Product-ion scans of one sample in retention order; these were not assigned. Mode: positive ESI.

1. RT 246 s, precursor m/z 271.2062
109.1179 15
131.0836 20
157.1011 23
169.1003 25
189.1274 24
197.1332 16
245.7666 16
253.1958 30
254.1904 20
271.2047 100

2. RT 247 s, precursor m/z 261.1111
105.0879 14
131.9765 13
161.0733 12
167.1389 11
180.0143 18
184.0749 11
220.8442 14
221.1102 13
242.1062 12
261.1124 100

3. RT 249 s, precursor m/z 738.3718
104.1061 57
184.0746 40
213.1630 24
253.1941 45
254.1968 31
271.2061 100
351.1574 31
352.1671 25
369.1771 32
738.3811 88

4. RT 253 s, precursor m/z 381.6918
98.9842 30
104.1058 89
117.0676 28
137.1136 28
162.0319 28
181.0533 32
183.1053 29
184.0737 69
293.1635 28
381.6910 100

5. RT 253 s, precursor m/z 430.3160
103.0438 25
111.0478 25
129.0528 28
153.1257 26
155.0697 100
173.0772 63
173.1178 25
217.1079 32
389.1762 65
430.3126 71

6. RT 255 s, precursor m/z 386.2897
187.1516 9
190.1632 8
202.9255 13
205.0577 11
209.1140 10
236.1460 9
267.2113 9
285.2837 9
384.2534 9
386.2899 100

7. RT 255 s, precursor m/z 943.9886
169.0385 26
305.0899 34
337.0921 27
346.0415 28
355.1194 27
355.2654 27
357.0662 28
435.7910 30
834.2512 31
943.9919 100

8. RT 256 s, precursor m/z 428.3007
99.0812 13
105.0687 12
145.0468 15
165.0535 14
189.1628 13
239.0907 14
248.8647 13
296.9471 12
315.2986 15
428.3036 100

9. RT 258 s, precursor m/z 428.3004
99.0811 22
119.0156 21
153.0913 18
161.1010 18
183.0998 18
267.1156 20
337.2487 21
409.7573 21
411.3846 19
428.3038 100

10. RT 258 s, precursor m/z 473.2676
134.0605 16
161.1339 15
179.0493 14
197.0807 14
250.0577 15
259.2055 16
295.2249 22
359.1631 16
471.2459 16
473.2653 100

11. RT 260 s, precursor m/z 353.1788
99.0435 71
109.0992 97
123.0394 77
147.1125 75
157.1317 71
255.2120 100
276.1182 96
318.0470 88
331.2160 84
337.1648 78

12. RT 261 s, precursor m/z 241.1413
108.9207 43
163.0572 40
219.8644 21
219.9646 27
223.1124 22
241.1441 100

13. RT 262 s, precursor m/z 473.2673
133.1025 37
139.0759 38
151.1111 41
161.1338 83
179.0484 50
203.1292 36
258.1122 36
277.2136 48
295.2216 53
473.2662 100

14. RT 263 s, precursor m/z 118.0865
118.0634 12
118.0868 100

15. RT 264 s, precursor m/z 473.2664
139.0735 35
162.0208 33
179.0546 34
221.1001 18
265.1991 16
277.2144 23
295.2317 21
338.9119 18
417.2964 17
473.2690 100

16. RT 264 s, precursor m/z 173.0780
131.9674 15
132.0039 42
132.0999 38
134.0214 28
149.9373 33
150.0176 29
152.0233 28
155.1074 37
162.0208 53
173.0775 100

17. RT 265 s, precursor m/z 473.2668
140.0706 74
162.1346 52
179.0483 70
259.2035 54
263.0861 50
295.2292 52
316.0330 56
433.0766 52
471.2454 63
473.2661 100

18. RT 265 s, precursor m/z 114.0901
113.0335 49
113.0948 32
113.1180 58
114.0555 38
114.0925 100

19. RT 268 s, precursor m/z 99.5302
88.0244 100
98.0175 69

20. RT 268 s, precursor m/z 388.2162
91.0547 49
104.1101 42
133.1072 46
145.0201 47
249.1867 92
250.1994 48
267.2001 48
359.7306 52
386.2902 61
388.2128 100

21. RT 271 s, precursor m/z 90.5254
85.0637 5
88.0214 100
90.5243 65

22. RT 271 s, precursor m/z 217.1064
111.0786 28
116.0032 37
119.0829 37
170.1541 31
179.1166 23
191.1237 28
194.0064 24
203.0953 29
210.9692 26
217.1075 100

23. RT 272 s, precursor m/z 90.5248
88.0221 100
90.5243 32

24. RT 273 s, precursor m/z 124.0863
101.0318 50
106.0684 38
124.0890 100

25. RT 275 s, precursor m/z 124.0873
88.0244 36
95.0477 33
124.0868 100

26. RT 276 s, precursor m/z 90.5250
79.0166 63
88.0225 100
88.6915 10

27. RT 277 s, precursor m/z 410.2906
85.0283 6
97.1024 6
99.0799 13
151.1079 7
175.1480 6
198.1006 6
278.0804 6
285.2632 6
408.2680 9
410.2911 100

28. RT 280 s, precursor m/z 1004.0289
135.0612 47
221.1129 57
282.1425 48
365.2481 52
471.2289 47
665.3074 50
732.1854 51
794.2513 56
943.9836 100
944.9988 48

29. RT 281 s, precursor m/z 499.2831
139.0758 53
152.1531 54
165.0917 100
173.1458 55
189.1318 60
293.9877 53
361.1491 54
441.1684 69
451.0602 53
499.2888 83

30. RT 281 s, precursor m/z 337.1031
115.1099 24
169.1158 25
173.0444 31
250.1362 26
257.1421 25
291.1588 24
296.1544 22
318.0859 22
326.1488 28
337.1070 100

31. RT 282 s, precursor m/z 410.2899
85.0288 10
141.1299 11
165.1249 9
179.1830 9
182.1193 8
190.9093 9
206.0721 9
213.1604 9
408.2376 8
410.2887 100

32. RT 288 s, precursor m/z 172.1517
114.0970 15
115.0907 19
128.1076 27
129.1080 15
129.1306 14
130.0924 14
142.1253 36
156.1390 14
157.1417 16
172.1520 100

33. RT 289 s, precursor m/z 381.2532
175.1297 75
184.0776 72
189.1638 89
238.0620 71
273.2159 72
325.1428 100
326.1921 80
329.2546 92
339.9081 69
379.2816 68

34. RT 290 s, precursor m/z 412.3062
95.0798 3
99.0801 8
121.1009 5
135.1163 3
141.1300 3
153.1258 4
153.1455 3
216.1809 3
251.1975 10
412.3056 100

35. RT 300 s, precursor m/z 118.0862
84.2679 12
118.0858 100

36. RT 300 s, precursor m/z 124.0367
123.0129 50
123.0799 64
123.1209 31
124.0365 62
124.0868 100

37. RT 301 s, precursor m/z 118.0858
116.9707 8
118.0856 100
118.1568 4

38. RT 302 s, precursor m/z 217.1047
95.0836 27
115.1035 23
119.0828 24
123.0416 22
151.9815 43
188.1262 30
192.8037 30
205.0261 43
211.1048 21
217.1070 100

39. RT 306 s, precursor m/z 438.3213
85.0289 12
97.0613 11
99.0791 13
145.0998 12
151.1092 21
193.0136 14
372.2338 13
414.9566 11
429.2092 12
438.3232 100

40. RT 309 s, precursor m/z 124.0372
83.0171 73
124.0369 100

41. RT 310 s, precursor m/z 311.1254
99.1028 35
125.0919 34
135.0936 28
142.9446 28
162.0004 29
168.0368 33
175.0348 27
249.1812 29
253.9420 33
311.1252 100

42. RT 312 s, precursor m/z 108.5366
98.5127 100
99.5308 64
99.8960 44
105.0145 71

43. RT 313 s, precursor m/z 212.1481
86.0917 76
97.1201 32
97.9918 71
105.0349 100
149.0550 74
152.0600 69
173.0000 57
193.0744 70
195.1238 71

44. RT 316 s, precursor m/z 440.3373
99.0817 12
107.0801 7
147.1174 12
149.0964 11
157.1069 7
279.2286 8
340.3140 9
341.1298 7
438.2760 7
440.3373 100

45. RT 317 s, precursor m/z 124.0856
86.9905 22
100.0332 22
107.0616 20
124.0873 100

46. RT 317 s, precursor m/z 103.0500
84.9574 30
90.5262 51
99.5269 22
103.0488 100

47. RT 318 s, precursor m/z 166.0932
82.0276 20
84.9611 27
104.0472 23
120.0814 58
124.0876 22
125.9874 43
137.1137 20
143.9948 23
149.0623 20
166.0946 100

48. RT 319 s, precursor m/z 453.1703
170.0556 29
291.2505 29
293.1466 32
340.2746 39
347.9037 33
414.3251 27
415.0497 31
416.2250 27
451.2758 29
453.1651 100

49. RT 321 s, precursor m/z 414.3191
95.0875 21
119.0845 100
120.0894 25
134.1158 21
135.0798 62
262.1680 18
353.0982 19
412.2887 19
412.3171 19
414.3221 73

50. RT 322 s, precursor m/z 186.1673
85.0986 10
100.0810 10
114.0913 15
128.1071 14
140.1034 10
154.1221 14
168.0809 10
169.0901 9
184.1613 10
186.1673 100

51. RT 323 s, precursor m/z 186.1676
85.1004 13
100.0770 14
114.0927 16
117.9317 12
125.9852 13
128.1055 26
142.1268 11
156.1366 16
164.1099 12
186.1658 100

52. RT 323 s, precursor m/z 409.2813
101.0598 28
119.0873 25
142.0312 27
143.0303 37
162.1220 37
193.0772 26
205.1914 21
270.1850 21
326.1383 24
409.2822 100

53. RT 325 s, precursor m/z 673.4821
117.0886 11
176.0728 13
226.1608 11
256.8682 12
290.2465 18
319.2465 12
335.3057 20
393.3091 100
394.3135 39
433.8217 12

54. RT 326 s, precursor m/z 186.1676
128.9521 27
134.0168 31
142.0951 28
145.9575 39
164.1201 33
168.1427 51
170.1567 41
179.9716 32
184.1828 28
186.1688 100

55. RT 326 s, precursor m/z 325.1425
151.0762 33
176.0831 33
183.1794 33
191.1842 27
285.2784 28
288.0230 28
292.1434 30
293.1976 30
323.1612 57
325.1436 100

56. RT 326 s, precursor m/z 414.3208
103.0498 28
109.0992 26
151.0982 34
168.1066 30
195.0377 38
197.1366 36
267.1741 27
353.1438 29
369.1795 27
414.3233 100

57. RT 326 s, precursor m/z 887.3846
268.2589 12
325.1557 13
326.1418 13
333.1834 14
353.2223 12
355.1452 12
356.1612 12
393.3149 21
883.4523 19
887.3844 100

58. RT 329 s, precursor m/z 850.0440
155.0874 20
215.1267 22
299.9204 20
343.2177 20
440.0038 20
543.9546 19
675.9943 26
694.0054 19
807.9966 100
850.0410 24

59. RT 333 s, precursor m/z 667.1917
140.1422 16
253.2205 21
337.1071 42
338.1035 21
353.0797 100
353.1255 17
354.0838 21
354.1980 15
355.1541 31
665.2360 15

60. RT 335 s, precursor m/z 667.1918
215.1329 19
337.1065 22
337.1649 24
339.1059 25
353.0758 100
354.0772 29
355.1537 33
384.3116 22
465.2374 21
620.0605 22

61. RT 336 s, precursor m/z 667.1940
327.1765 19
337.0982 26
337.2078 19
348.2226 18
353.0779 100
355.1464 30
369.1768 19
389.2373 21
405.2789 19
638.0183 19

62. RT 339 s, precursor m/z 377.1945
80.9490 27
117.9272 35
133.0932 22
184.0704 24
240.1089 22
297.2415 100
298.2489 24
299.2394 21
334.1672 24
377.1973 32

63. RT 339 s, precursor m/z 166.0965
84.9573 38
87.0478 48
107.0491 48
120.0798 81
124.0836 88
125.9851 38
149.0840 45
162.0054 16
162.9556 25
166.0948 100

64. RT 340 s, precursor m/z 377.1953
233.1947 12
264.0151 9
283.2267 8
297.2395 100
298.2443 17
317.0724 9
320.2982 9
341.1804 9
375.2091 10
375.3186 9

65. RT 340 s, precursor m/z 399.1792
140.0691 28
259.9258 26
305.2733 26
317.2034 34
319.1268 31
319.2862 51
320.2946 31
339.1566 26
371.0453 32
399.1790 100

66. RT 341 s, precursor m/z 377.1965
250.0888 10
255.2360 15
256.2278 11
297.2391 100
298.2466 23
324.2343 13
341.2025 13
341.2444 10
375.2122 13
375.3392 10

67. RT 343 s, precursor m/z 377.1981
256.2327 36
297.2407 100
298.2418 64
299.2429 20
324.1809 25
325.2878 21
341.2395 38
369.1985 20
375.3191 39
377.1977 24

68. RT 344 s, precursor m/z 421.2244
99.0632 18
179.0712 19
229.1509 13
256.1580 14
301.2011 16
341.2672 100
342.2682 34
381.1628 24
397.1283 14
421.2285 22

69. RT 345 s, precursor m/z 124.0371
82.0221 46
84.0765 41
95.0468 29
124.0375 100

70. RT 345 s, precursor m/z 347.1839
125.0341 18
126.1369 14
151.1103 21
165.1275 16
261.1550 17
267.2314 100
268.2276 15
291.2639 14
306.1425 13
347.1883 12

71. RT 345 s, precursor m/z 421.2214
180.9836 9
213.9651 7
221.0509 7
261.0650 8
299.2016 7
310.2254 9
318.1746 8
341.2682 100
342.2703 18
421.2187 11

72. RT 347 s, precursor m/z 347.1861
87.9199 27
146.8137 29
179.1378 27
217.0468 31
225.1693 28
236.1397 28
240.2384 31
267.2310 100
268.2324 47
309.2250 28

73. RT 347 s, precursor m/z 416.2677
113.1307 23
119.0850 23
151.0988 38
152.1041 38
319.2847 100
336.3118 42
337.3192 28
380.7501 27
414.1956 24
414.3627 26

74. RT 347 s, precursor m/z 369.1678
85.0268 32
85.1003 18
126.0387 15
143.9375 13
239.9365 16
268.2621 100
269.2671 13
364.1967 16
367.2411 14
369.1683 64

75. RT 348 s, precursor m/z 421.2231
115.1136 12
281.1284 9
317.1784 10
320.2977 31
339.3326 10
341.2670 100
342.2704 22
362.2039 10
381.1597 14
397.1481 10

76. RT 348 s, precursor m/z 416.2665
113.1264 15
151.0943 42
257.2432 16
319.2143 22
319.2826 100
320.2859 81
325.2627 15
336.3129 24
341.2812 15
416.2653 16

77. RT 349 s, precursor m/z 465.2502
153.0863 7
191.1786 6
193.1627 6
241.1882 6
283.1920 6
385.2921 100
386.2978 17
399.1763 9
423.2213 7
465.2477 13

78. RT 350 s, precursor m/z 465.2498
301.2130 6
318.8805 7
328.8865 8
356.2885 7
381.1638 12
383.2745 6
385.2919 100
386.2971 24
445.2863 7
465.2547 9

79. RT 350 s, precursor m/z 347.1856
97.0143 29
105.0654 26
198.1509 26
203.1064 26
256.2312 27
257.2427 29
266.9076 26
267.2335 100
293.1600 25
345.3177 26

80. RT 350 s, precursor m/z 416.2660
110.1064 18
121.1022 14
133.0888 15
134.0881 18
151.0928 16
269.1173 19
319.2853 100
320.2859 28
336.3052 16
365.3051 13

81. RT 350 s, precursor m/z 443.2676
102.0915 21
119.0850 22
173.1490 22
195.1198 28
319.2137 29
361.6555 20
363.3099 100
364.3075 38
365.3051 22
399.1814 31

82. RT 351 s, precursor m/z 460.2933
195.1252 22
317.1807 22
338.2423 14
362.8814 12
363.3088 100
364.3076 43
375.1387 13
379.1768 13
380.3367 31
382.3498 14

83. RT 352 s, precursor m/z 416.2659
124.9919 15
151.0919 16
201.8703 13
306.1042 14
319.2832 100
320.2874 12
336.3151 15
337.3143 12
350.2508 11
397.2948 13

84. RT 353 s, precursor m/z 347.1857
163.0700 29
169.0280 29
247.1303 25
248.1439 24
251.1780 25
267.2253 100
268.2573 23
288.9178 22
308.2575 27
345.3242 22

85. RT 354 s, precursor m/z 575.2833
185.0836 8
298.1953 7
407.2946 7
413.1163 6
452.2012 6
455.3289 11
525.2460 7
573.2654 8
573.3150 8
575.2823 100

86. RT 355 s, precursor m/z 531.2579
97.1005 10
124.0803 10
283.1771 16
408.4669 15
451.3661 17
452.3602 14
469.0829 10
472.2527 10
520.5223 10
531.2568 100

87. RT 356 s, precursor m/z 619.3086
89.0738 6
195.1349 5
297.2067 7
395.2848 5
410.7278 5
420.7919 4
499.3629 15
500.3631 7
539.4047 5
619.3102 100

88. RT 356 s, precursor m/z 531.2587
133.0865 15
177.1153 8
178.1230 7
239.0845 14
353.2747 8
451.3644 19
451.4082 8
499.4956 9
529.2463 9
531.2570 100

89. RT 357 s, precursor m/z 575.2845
85.0289 3
238.0712 3
239.0862 5
297.2037 4
298.2072 6
455.3338 7
456.3301 4
495.3239 4
495.3950 6
575.2811 100

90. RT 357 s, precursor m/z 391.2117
123.1211 8
165.0969 7
190.1658 7
195.1127 9
245.2309 9
263.2412 11
267.2327 9
311.2559 100
312.2566 12
356.2813 7

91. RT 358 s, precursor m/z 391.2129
128.0260 7
239.1336 7
252.0894 7
263.2343 9
264.2385 7
311.2561 100
312.2615 25
313.2933 7
346.2668 7
357.2462 7

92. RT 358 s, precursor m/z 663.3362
118.0871 6
311.2517 5
389.0923 6
391.2065 6
543.3849 26
544.3843 9
563.4064 12
583.4343 8
661.3177 6
663.3351 100

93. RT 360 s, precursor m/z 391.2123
95.0506 7
150.0248 9
202.1020 8
263.2374 8
311.2171 8
311.2542 100
312.2594 23
313.2531 9
389.2477 10
391.2084 13

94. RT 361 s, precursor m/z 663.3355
223.0771 3
311.2563 5
383.2831 3
437.3354 4
457.2267 4
543.3831 20
544.3920 5
561.3997 6
583.4324 5
663.3345 100

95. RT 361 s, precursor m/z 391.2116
99.0791 6
180.1475 6
195.1348 6
278.1500 7
310.6982 6
311.2563 100
312.1435 6
312.2597 26
377.3751 8
391.2128 18

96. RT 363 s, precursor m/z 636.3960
89.0575 14
133.0843 16
413.2028 22
509.1556 14
539.4154 14
541.4082 20
556.4431 100
557.4374 76
558.4465 17
633.3173 15

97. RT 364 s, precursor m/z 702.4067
251.0741 5
355.2818 6
377.1938 5
545.2868 5
605.4216 100
605.5342 7
606.4272 20
607.2034 5
607.4264 18
621.3956 6

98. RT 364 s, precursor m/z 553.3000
179.0740 13
210.1154 14
322.9260 15
355.2791 20
429.3245 14
453.2034 19
473.3459 100
474.3512 52
475.3411 14
495.2313 21

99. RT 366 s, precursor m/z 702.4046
333.3092 5
447.2732 4
463.1432 4
604.9427 4
605.4209 100
606.4255 29
606.5181 4
607.4262 10
621.3923 5
700.4556 7

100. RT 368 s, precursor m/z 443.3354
118.0893 17
167.1132 22
236.2222 16
280.1462 19
283.1520 19
297.2450 17
299.9449 15
383.1861 18
441.2187 20
443.3357 100

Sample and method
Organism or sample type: Homo sapiens
Mass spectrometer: maXis
Study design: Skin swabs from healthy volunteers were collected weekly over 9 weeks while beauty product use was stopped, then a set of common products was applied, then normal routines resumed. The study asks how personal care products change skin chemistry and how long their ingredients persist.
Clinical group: healthy
Method: C18 positive ESI, maXis Q-TOF
Treatment: common beauty products applied
Material: skin swab, Armpit
Time: week 6
Title: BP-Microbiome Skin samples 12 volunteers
